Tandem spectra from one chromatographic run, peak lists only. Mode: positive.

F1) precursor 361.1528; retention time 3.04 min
133.0988 35
136.0466 34
179.0698 33
203.0649 32
207.1019 35
245.1128 42
309.2038 41
313.1340 37
317.1357 77
321.1696 42
325.1342 31
327.1561 58
359.1420 100
359.1788 64

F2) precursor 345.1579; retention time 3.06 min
165.0534 75
179.1084 50
205.0783 50
220.1088 100
231.1028 64
263.0509 48
281.1721 48
283.1086 57
301.1758 59
302.1135 65
311.1675 50
327.1578 68
343.1510 66
343.1900 63

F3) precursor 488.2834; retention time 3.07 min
158.9983 100
179.1234 75
188.0355 86
195.0874 72
236.1717 74
283.1547 86
293.1414 100
314.1384 84
403.1754 73
413.2671 82
470.2864 82
485.2116 72
486.1671 75
486.2487 86

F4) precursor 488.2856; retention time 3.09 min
107.0484 48
139.0743 47
185.0154 56
189.0466 49
199.0615 70
266.1729 51
297.1178 50
310.1879 48
357.0799 60
413.2652 75
414.2688 60
470.2805 100
474.2371 47
485.1836 73

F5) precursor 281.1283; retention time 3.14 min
105.0692 80
147.1170 84
149.0959 75
161.0940 74
163.0743 79
169.1007 75
175.1051 85
215.1417 73
239.0876 75
243.1348 72
245.1512 100
263.1651 86
263.1982 87
279.1542 93

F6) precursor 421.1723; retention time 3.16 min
151.0355 98
179.0700 35
191.0691 43
205.0833 72
259.1309 62
263.0887 93
264.0907 31
277.1070 33
317.1354 73
319.1405 31
369.1639 32
375.1388 57
387.1763 100
419.2383 36

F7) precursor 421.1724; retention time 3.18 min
151.0344 58
191.0681 78
205.0847 44
219.0988 30
257.1131 24
263.0902 97
264.0890 27
277.1054 34
303.1202 30
317.1375 60
369.1672 24
375.1436 54
387.1776 100
388.1834 36

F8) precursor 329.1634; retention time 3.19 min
103.0524 21
109.0679 24
115.0426 21
119.0512 21
131.0817 27
133.0624 18
136.9499 15
143.0842 20
151.0395 15
229.1160 17
269.1154 28
289.1108 15
313.1793 29
327.1538 100

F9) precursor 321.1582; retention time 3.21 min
133.1000 21
137.0193 31
177.0515 27
192.0739 27
193.1163 21
233.0795 35
244.0941 29
245.1116 42
245.1537 23
273.1098 25
287.1675 23
304.1646 22
305.1764 23
319.1509 100

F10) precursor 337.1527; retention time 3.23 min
137.0190 22
165.0519 61
177.0524 34
191.0698 33
219.0984 21
245.1144 21
247.1253 20
277.1010 22
289.1056 100
290.1078 17
301.1418 26
302.1467 28
303.1581 37
335.1878 17

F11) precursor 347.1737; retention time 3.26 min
164.0802 39
165.0493 64
205.0830 84
206.0905 62
207.0981 56
229.1180 60
233.1104 41
258.1222 39
260.1369 69
299.1198 62
301.1396 51
327.1607 47
329.1776 48
345.1647 100

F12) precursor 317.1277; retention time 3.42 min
105.0711 29
143.0875 54
177.0499 44
188.1160 52
190.0578 42
193.0889 28
195.1160 29
197.0938 28
201.0883 28
207.1138 27
215.1388 27
239.0645 29
241.1624 29
315.1931 100

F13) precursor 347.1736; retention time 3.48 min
149.0573 31
161.0935 38
205.0811 49
207.0997 100
260.1363 50
263.1225 35
285.1479 35
287.1580 31
299.1237 65
301.1460 33
303.1575 45
329.1720 71
331.1895 34
345.1647 99

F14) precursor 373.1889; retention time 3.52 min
151.0373 17
191.0685 55
229.1199 64
231.0987 65
246.1195 27
268.1414 20
269.1508 18
286.1543 100
287.1230 21
327.1585 88
328.1618 18
355.1893 48
356.1959 24
371.1824 42

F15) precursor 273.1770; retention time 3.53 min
129.0755 8
130.0672 11
131.0845 16
141.0681 10
159.0796 12
159.1176 9
183.1164 10
205.1270 9
212.1560 9
213.1341 10
255.1756 10
271.1330 19
271.1877 100
271.2491 8

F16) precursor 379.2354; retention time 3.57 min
129.0648 9
137.0260 9
158.1105 9
165.0576 10
185.0573 10
195.0422 10
221.1129 9
234.2020 10
290.1899 10
291.1400 9
302.1435 9
353.1668 10
377.2195 20
379.2400 100

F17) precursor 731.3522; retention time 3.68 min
165.0508 12
191.0664 12
199.0709 15
215.0649 9
231.0994 18
245.1153 15
285.1413 10
325.1411 10
343.1471 32
348.1962 10
365.1918 43
389.1928 100
390.1927 19
391.2057 9

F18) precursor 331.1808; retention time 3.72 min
109.1031 34
129.0713 44
133.0981 36
145.0975 43
149.0963 57
159.1139 44
171.1169 34
229.1257 38
231.1397 38
267.1745 42
285.1817 47
297.1844 40
315.1951 60
329.1706 100

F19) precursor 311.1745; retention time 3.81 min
97.0635 29
137.0197 43
145.1048 30
221.1510 100
236.1745 33
239.1773 29
245.1921 32
261.1470 32
274.1875 32
275.2032 28
277.1745 66
291.2000 36
297.1861 40
309.2028 51

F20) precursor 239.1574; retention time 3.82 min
95.0506 14
109.1032 8
119.0851 11
137.0599 18
145.1011 9
156.1005 10
159.1215 10
162.1446 10
175.0737 9
179.1434 100
180.1480 14
180.9878 10
193.1601 12
221.1546 15

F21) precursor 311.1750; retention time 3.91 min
137.0202 59
138.0259 8
157.0968 8
162.1006 9
179.1417 13
221.1503 100
222.1527 26
239.1616 28
261.1422 17
263.1593 27
277.1764 21
279.1531 18
291.1957 8
293.1726 18

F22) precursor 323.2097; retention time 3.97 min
107.0504 39
119.0854 37
121.0295 38
153.0958 36
155.1046 36
157.1044 42
191.1045 100
192.0108 43
193.1211 36
245.0719 38
273.1927 45
305.2124 74
321.1594 49
321.2401 68

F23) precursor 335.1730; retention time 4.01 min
128.0614 21
159.0016 20
161.1298 43
201.1247 22
220.1469 20
271.1609 29
279.1712 22
285.1418 21
315.1568 27
315.1989 29
316.2048 29
317.2106 33
333.1661 22
333.2060 100

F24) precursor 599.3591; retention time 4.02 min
137.0177 15
138.0325 4
151.0368 4
223.0970 4
261.1412 5
264.1465 4
272.1707 4
311.1815 100
312.1861 26
313.1872 5
328.1262 4
339.1712 4
471.7353 4
599.3602 5

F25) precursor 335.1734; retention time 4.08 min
105.0693 14
140.0838 13
147.1145 13
159.1161 17
163.1153 18
165.0488 13
165.0873 14
171.1194 15
189.1251 15
205.1219 19
239.1463 17
295.1900 13
299.2010 25
333.2026 100

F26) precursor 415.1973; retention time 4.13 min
177.0512 52
205.0830 25
215.1064 26
217.0820 96
245.1123 35
257.1135 56
285.1443 82
311.1592 20
329.1343 21
351.1556 30
369.1672 100
370.1718 53
381.2080 23
413.1608 21

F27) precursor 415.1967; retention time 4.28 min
176.0792 19
177.0513 42
199.0698 17
207.0958 14
217.0823 100
218.0889 20
271.1300 29
273.1406 13
285.1454 25
329.1367 16
368.2236 15
369.1678 30
381.2060 15
397.1930 13

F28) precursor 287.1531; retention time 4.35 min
97.0641 19
117.0642 25
145.0145 20
157.0989 26
201.1297 19
217.1154 20
220.1319 20
221.0432 27
240.1058 20
261.0821 21
268.0781 21
271.1654 100
285.1452 34
285.2838 25

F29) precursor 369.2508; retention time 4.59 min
98.0311 13
253.1784 17
254.1824 29
255.1906 27
269.1696 23
283.1846 56
289.1881 14
295.1863 100
296.1887 34
329.1401 19
339.1183 24
341.1627 18
351.2465 30
352.2547 31

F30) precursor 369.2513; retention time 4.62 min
179.1376 8
191.0621 8
197.1150 9
226.1501 14
237.0797 10
254.1847 23
261.0579 10
269.1711 12
281.8966 8
283.1864 12
294.1809 14
295.1877 100
296.1905 22
351.2490 20

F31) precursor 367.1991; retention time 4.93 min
95.1149 33
149.0544 41
164.0807 53
165.0508 32
179.0681 79
180.0753 32
237.0701 100
258.2883 36
291.1859 84
295.1844 36
333.2006 80
349.2083 44
350.2645 41
355.0851 33

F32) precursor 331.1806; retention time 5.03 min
112.0414 22
140.9166 25
163.1128 24
205.0854 100
213.1239 33
216.1459 22
226.0688 24
245.1123 36
252.1677 23
261.0613 24
278.9568 31
279.1485 23
290.2247 26
329.2637 23

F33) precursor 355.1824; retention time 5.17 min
147.1222 28
155.0258 32
223.0213 37
240.9277 29
256.1187 27
265.1897 30
292.0933 34
293.8888 28
313.2894 29
323.1561 27
325.1786 100
328.2676 27
335.1659 26
352.2716 29

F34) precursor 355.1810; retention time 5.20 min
162.1509 18
171.1065 18
204.8475 18
219.1676 18
247.0361 21
261.1872 24
262.1480 19
290.9339 18
292.8450 18
298.9529 20
314.8832 19
325.1784 100
326.1867 23
353.2601 22

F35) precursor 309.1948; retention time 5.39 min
133.0991 9
161.1288 8
164.0830 7
165.0570 8
167.1078 9
207.1001 100
208.1058 22
238.1243 8
247.0864 11
255.1129 8
280.9254 8
290.2082 7
291.1944 10
293.2065 13

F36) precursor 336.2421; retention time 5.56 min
165.1106 100
177.1248 20
180.0992 36
194.1141 39
206.1140 17
209.1051 18
220.1272 44
234.1487 22
245.1141 19
246.1200 21
291.1929 29
318.2406 54
333.2049 18
334.2336 20

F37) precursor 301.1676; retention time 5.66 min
158.0827 66
171.0795 69
187.1594 74
190.0678 51
211.0616 69
212.9236 81
213.1328 62
217.1908 78
230.0020 59
230.9326 69
258.2746 100
264.0155 67
276.9447 60
299.2025 97

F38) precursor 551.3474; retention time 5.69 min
263.1311 75
264.1333 16
281.1425 51
282.1453 20
295.1570 92
296.1582 16
299.1513 17
300.1554 6
313.1676 100
314.1706 20
315.1712 6
331.1771 25
332.1833 6
537.3689 7

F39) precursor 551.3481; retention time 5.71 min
251.1314 5
263.1316 50
264.1339 7
281.1421 42
282.1459 7
295.1579 81
296.1604 14
299.1522 16
300.1534 5
313.1679 100
314.1710 14
331.1787 24
332.1850 4
519.3314 5

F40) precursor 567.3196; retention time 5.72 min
146.9722 16
195.0095 16
207.0879 19
279.1033 100
279.1928 24
297.1152 93
301.1778 23
311.1289 37
312.1329 19
315.1915 15
327.1810 17
329.1408 62
535.3080 66
536.3094 39

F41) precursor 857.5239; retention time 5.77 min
295.1561 5
301.1750 100
302.1793 13
303.1803 5
313.1669 7
331.1549 4
465.2534 3
551.3570 4
579.3610 12
580.3628 5
587.3594 4
605.3657 4

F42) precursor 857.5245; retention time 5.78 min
295.1581 5
301.1752 100
302.1782 20
303.1848 4
313.1680 7
343.1067 5
349.1715 5
465.2478 7
551.3625 6
577.3386 4
579.3572 12
587.3604 5
607.3417 3

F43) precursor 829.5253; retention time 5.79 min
301.1757 19
551.3494 3
573.3451 100
573.5146 4
574.3458 38
575.3508 10
577.3464 4
579.3608 16

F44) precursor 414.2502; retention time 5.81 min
138.0653 23
156.0606 22
170.0589 22
203.0710 24
240.1002 86
241.0963 35
254.1180 24
260.1128 22
341.2082 25
364.2246 74
365.2323 25
396.2466 100
399.2285 23
411.2631 35

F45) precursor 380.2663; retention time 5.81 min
206.1174 10
263.1322 13
279.1942 100
280.1950 26
281.1407 7
281.2165 7
295.1603 13
301.1732 11
313.1700 34
330.2406 10
331.1817 8
349.1139 7
362.2652 19
365.1734 10

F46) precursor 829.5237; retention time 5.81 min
184.0746 4
279.1898 5
295.1588 4
301.1732 33
331.1401 5
430.2104 4
433.2542 4
456.1014 4
573.3425 100
574.1914 4
574.3485 15
575.3614 8
577.3141 6
579.3604 13

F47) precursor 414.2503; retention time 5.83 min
156.0422 19
185.0832 23
199.0951 34
240.0987 100
240.1370 21
301.1741 34
302.1735 19
364.2258 51
366.2350 20
396.2516 59
397.2555 58
398.2401 20
411.2708 20
412.2773 19

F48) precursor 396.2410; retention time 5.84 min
216.1344 67
237.1545 60
239.0987 76
266.1138 56
269.0992 65
295.1486 59
319.1002 71
336.2557 62
347.1420 60
361.1309 57
365.1400 56
368.1562 59
379.2275 58
394.2685 100

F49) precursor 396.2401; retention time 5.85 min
105.0704 57
165.0786 61
178.9875 54
243.0418 57
256.0927 58
263.1295 89
280.1983 57
281.0919 58
311.1434 73
351.1510 57
365.1434 86
379.1149 58
379.1538 89
393.2591 100

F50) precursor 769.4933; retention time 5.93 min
200.0963 4
217.1214 4
274.8895 5
281.1284 4
301.1710 6
373.2355 4
381.2750 4
396.2495 100
397.0479 4
397.2506 30
398.2668 19
399.2580 6
414.2626 4
474.2456 4

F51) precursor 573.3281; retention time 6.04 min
179.1419 8
207.0697 8
263.1317 9
301.1823 16
316.1876 10
317.2087 100
318.2110 19
320.2137 11
321.1803 11
339.1889 9
353.2127 11
358.2437 8
430.2638 8
513.7734 13

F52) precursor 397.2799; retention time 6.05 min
107.0593 11
113.0197 15
191.1104 9
254.1846 9
283.1917 13
317.2090 100
318.2133 12
323.2160 10
357.1442 11
369.1942 11
379.1487 10
379.2779 16
381.1487 10
395.2526 16

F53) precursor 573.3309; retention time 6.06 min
105.0685 8
175.1395 7
187.1469 7
279.1933 13
280.1943 14
301.1807 7
317.2098 100
318.1414 8
318.2149 13
319.1835 24
385.8571 7
519.6647 7
559.3326 8
573.3387 10

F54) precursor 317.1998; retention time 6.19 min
107.0114 32
130.0716 37
164.0806 33
207.1013 37
219.0983 100
229.0956 46
236.9891 33
242.9396 36
249.1491 35
277.2179 36
297.1970 42
305.1656 46
315.1685 42
315.2340 37

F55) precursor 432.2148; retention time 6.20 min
156.9994 69
161.1135 53
208.9587 67
245.1534 57
254.1440 55
271.1440 52
304.8979 59
317.2126 100
319.1835 55
360.1104 77
363.1422 73
373.1859 53
429.2646 57
430.2559 71

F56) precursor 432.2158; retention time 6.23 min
159.0812 51
174.9577 86
205.0102 82
213.0845 62
226.9522 100
267.0920 54
313.1092 49
319.1962 63
338.9326 49
380.0574 53
381.2379 70
398.2827 58

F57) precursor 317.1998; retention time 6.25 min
105.0718 30
109.1011 29
135.0557 32
163.1131 30
211.0673 30
219.1020 100
242.9180 29
248.1011 37
265.9906 29
269.1124 30
269.1468 63
288.1638 34
315.1671 38
315.2308 54

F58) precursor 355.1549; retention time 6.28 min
151.0836 19
164.0793 32
165.1276 19
200.0000 18
200.0585 32
200.0929 18
202.0526 19
229.0606 34
249.1083 100
279.1907 33
284.0736 22
288.9259 18
319.1882 68
320.1932 25

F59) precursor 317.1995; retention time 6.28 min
109.0659 36
122.0876 42
129.0727 44
151.1105 39
158.9685 37
163.1132 53
164.0832 41
219.0984 100
247.0679 36
247.1304 58
284.6845 42
312.9337 41
315.1728 91
315.2300 97

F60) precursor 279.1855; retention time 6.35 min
106.0743 45
109.0986 47
119.0826 59
122.1024 56
144.0930 52
179.1575 49
209.1250 45
235.0254 56
259.2037 82
260.2077 65
261.2289 49
277.1413 55
277.1755 53
277.2133 100

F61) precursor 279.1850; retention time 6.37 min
119.0821 42
139.1454 47
149.0235 100
161.1285 44
177.0859 49
181.1213 45
195.1401 48
209.1657 51
219.0938 43
219.2086 84
235.1754 46
260.1664 60
277.1732 69
277.2190 64

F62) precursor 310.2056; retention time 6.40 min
180.1104 69
181.8885 60
197.1333 59
228.0815 68
233.1107 67
235.1268 73
239.1819 59
248.9670 59
258.9162 76
259.1789 59
273.2605 100
288.9315 62
302.1516 60
308.2270 60

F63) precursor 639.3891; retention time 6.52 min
147.1287 90
246.1072 73
259.1140 87
301.1378 87
310.0202 70
318.1471 70
371.1497 76
424.1210 70
426.3086 83
482.5508 75
510.7990 81
512.2170 100
587.2935 70
635.4139 73

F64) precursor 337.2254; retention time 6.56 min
147.0468 5
149.0913 9
170.0586 4
205.0828 26
206.0886 7
235.1309 100
236.1348 13
267.1273 5
287.1469 4
292.9027 4
317.2052 4
335.1257 6
335.2169 18
335.2751 7

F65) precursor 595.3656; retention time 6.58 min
111.1122 88
215.0851 80
305.1688 72
308.8515 83
375.0142 69
495.5715 71
496.6577 72
502.8111 69
509.2790 100
523.8513 82
534.8276 72
541.7728 69
556.8446 83
593.3736 71

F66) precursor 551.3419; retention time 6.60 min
112.0542 77
155.0677 83
156.0805 91
199.0916 71
230.9884 72
288.9142 71
318.1765 69
335.1982 92
442.6762 100
464.8271 75
465.2529 100
517.2627 72
521.0494 89
546.3323 72

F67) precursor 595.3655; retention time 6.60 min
127.0432 63
261.1436 63
291.1616 89
297.2377 100
310.2631 71
367.1777 61
375.0262 75
473.3148 79
481.5473 64
510.9537 58
520.9858 68
549.1365 57
556.3756 60
562.2029 75

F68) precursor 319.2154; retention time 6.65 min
141.1032 36
151.0978 42
174.0268 39
187.1108 50
197.0604 38
205.1665 39
208.9124 45
210.9743 37
258.1446 43
275.9662 40
299.9824 54
301.2523 38
316.3219 37
317.2055 100

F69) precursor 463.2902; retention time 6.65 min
134.0940 83
143.0237 100
171.0542 66
188.0489 70
208.9757 75
215.0837 72
232.9250 81
258.8966 80
360.1742 66
364.8695 64
367.3525 77
377.1833 83
381.0547 67
431.7676 70

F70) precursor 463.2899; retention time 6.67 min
134.1026 69
156.0753 65
216.0464 63
219.0957 79
246.1451 64
287.1303 63
301.1453 60
330.2783 59
337.1611 79
348.8310 60
360.8583 100
388.9043 59
427.8560 60
445.9732 60

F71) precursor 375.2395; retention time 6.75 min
105.0689 83
122.0973 59
211.1450 60
249.1111 70
258.1989 76
264.0525 60
267.1079 54
279.1935 61
300.3203 55
316.1237 58
358.1411 61
372.2892 94
373.2854 100
373.3262 64

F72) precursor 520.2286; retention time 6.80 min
163.1129 72
177.1043 88
183.0014 87
189.1261 100
267.0789 78
275.1934 73
370.9782 82
454.8355 82
462.2814 80
468.2230 83
489.3176 88
506.2313 75
517.3820 73
517.8555 77

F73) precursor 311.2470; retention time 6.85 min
109.0658 86
200.8535 67
200.8930 81
205.0414 100
235.1302 59
253.9030 76
267.0596 79
284.9562 79
289.1647 62
309.1321 81
309.2393 76

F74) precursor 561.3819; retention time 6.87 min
135.0533 79
199.1223 82
220.9391 77
252.8668 82
270.3366 95
271.3176 77
288.9216 91
303.1452 77
319.1534 82
382.8289 75
432.8026 79
449.3129 100
493.1068 88
559.3149 89

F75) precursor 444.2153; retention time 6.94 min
148.0772 61
161.1363 65
270.3188 64
284.1537 82
285.1947 88
288.9278 65
311.2525 85
328.9165 85
355.9002 100
361.1159 71
396.2873 65
396.9770 71
422.0386 67
441.2291 65

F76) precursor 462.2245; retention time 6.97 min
143.0249 68
151.0147 88
172.0475 77
174.0269 87
180.9952 80
181.0142 67
206.1342 85
311.2557 85
395.8314 72
404.1828 80
441.2238 100
456.0459 80
459.1924 68
459.3246 88

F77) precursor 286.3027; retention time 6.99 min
98.1022 26
109.1030 26
119.0929 29
126.1069 28
127.1484 26
133.1011 27
197.1553 27
205.2035 26
217.1066 29
218.9375 29
265.2569 27
275.7811 26
284.2946 100
284.3330 38

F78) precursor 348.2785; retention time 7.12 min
158.9756 72
166.0928 67
167.1513 84
199.1531 70
217.1478 65
234.9618 74
274.0783 61
279.1995 100
282.9100 70
287.3159 82
289.1474 63
303.2386 86
316.1492 84
346.2893 82

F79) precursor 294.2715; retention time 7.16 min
111.1163 60
112.0772 61
133.1034 48
137.0963 59
139.1031 58
158.9655 58
160.1329 100
165.1664 52
169.1618 50
184.1770 67
198.1823 76
224.1992 50
227.9729 61
237.2309 63

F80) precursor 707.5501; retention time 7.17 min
348.2871 35
349.2908 12
382.2716 100
383.2755 31
384.2751 5

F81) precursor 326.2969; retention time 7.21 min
184.1696 3
294.2803 100
295.2812 24
296.2848 4

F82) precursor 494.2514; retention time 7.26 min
107.0524 28
133.0967 25
149.0861 24
220.9319 28
278.2060 40
288.9238 100
289.9194 23
313.2638 24
360.6692 25
396.9169 29
426.2594 34
428.2949 24
465.0796 23
470.9873 23

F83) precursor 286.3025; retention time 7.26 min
107.0813 22
170.0042 20
173.0252 25
177.0700 31
206.8834 23
219.0996 20
220.9389 51
226.1435 35
242.9175 29
251.1541 24
270.9274 25
284.2931 29
284.3317 100

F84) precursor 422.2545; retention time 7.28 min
135.0624 26
222.9047 28
238.1362 28
267.1576 64
283.9118 26
288.9291 41
306.1570 26
311.2560 100
321.2438 30
357.1211 28
360.2120 27
366.8225 29
393.2536 27
420.2874 73

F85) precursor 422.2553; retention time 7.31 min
185.0832 52
205.1207 39
249.8875 29
267.1577 100
268.1607 47
279.1693 28
288.9220 66
296.1645 30
311.2577 38
322.1805 29
368.8607 37
371.8484 29
379.2811 63
420.3175 29

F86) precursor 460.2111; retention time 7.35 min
99.0786 31
155.0241 100
156.0263 27
279.1941 41
280.2083 22
347.0270 25
349.1766 33
379.2584 22
393.8344 23
410.8689 23
414.2147 48
415.2211 41
422.1734 25
457.3026 31

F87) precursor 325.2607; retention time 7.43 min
157.1039 20
215.1082 18
247.1045 21
252.2307 18
273.1497 21
284.9119 21
285.2813 23
286.3090 35
286.9008 17
289.1200 17
294.2786 100
295.2839 50
296.2848 17
323.2524 22

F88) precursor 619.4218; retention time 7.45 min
163.0746 80
226.9448 81
232.1329 88
262.1800 85
265.1663 100
350.8897 73
359.8759 90
375.1914 73
414.8723 88
425.1472 78
473.8425 92
566.0170 85
594.8578 88
617.4124 75

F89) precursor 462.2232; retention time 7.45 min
155.0286 61
156.0281 36
157.0217 58
160.0741 41
176.1469 38
235.1356 48
278.2161 37
279.2028 40
280.2014 47
349.2847 37
422.1566 38
460.2199 88
460.2689 100
460.3028 88

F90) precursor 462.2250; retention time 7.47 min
155.0254 22
222.0262 15
257.0491 14
276.1682 20
278.2128 31
279.1932 42
348.2888 15
376.8938 15
393.3565 16
414.2191 16
436.4915 16
445.3600 23
459.1925 18
460.2231 100

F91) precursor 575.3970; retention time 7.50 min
158.9656 58
230.1480 62
288.9816 62
341.9511 56
352.8276 60
432.8687 59
435.8762 63
458.8513 68
468.8087 63
470.8278 100
479.8144 60
538.8351 77
548.2315 69
573.5236 78

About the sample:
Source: Cyanobacteria
MS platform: maXis
Preparation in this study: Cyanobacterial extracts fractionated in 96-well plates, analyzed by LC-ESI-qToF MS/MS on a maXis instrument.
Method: LC-ESI-qToF MS/MS, maXis
Project: Cyanobacteria
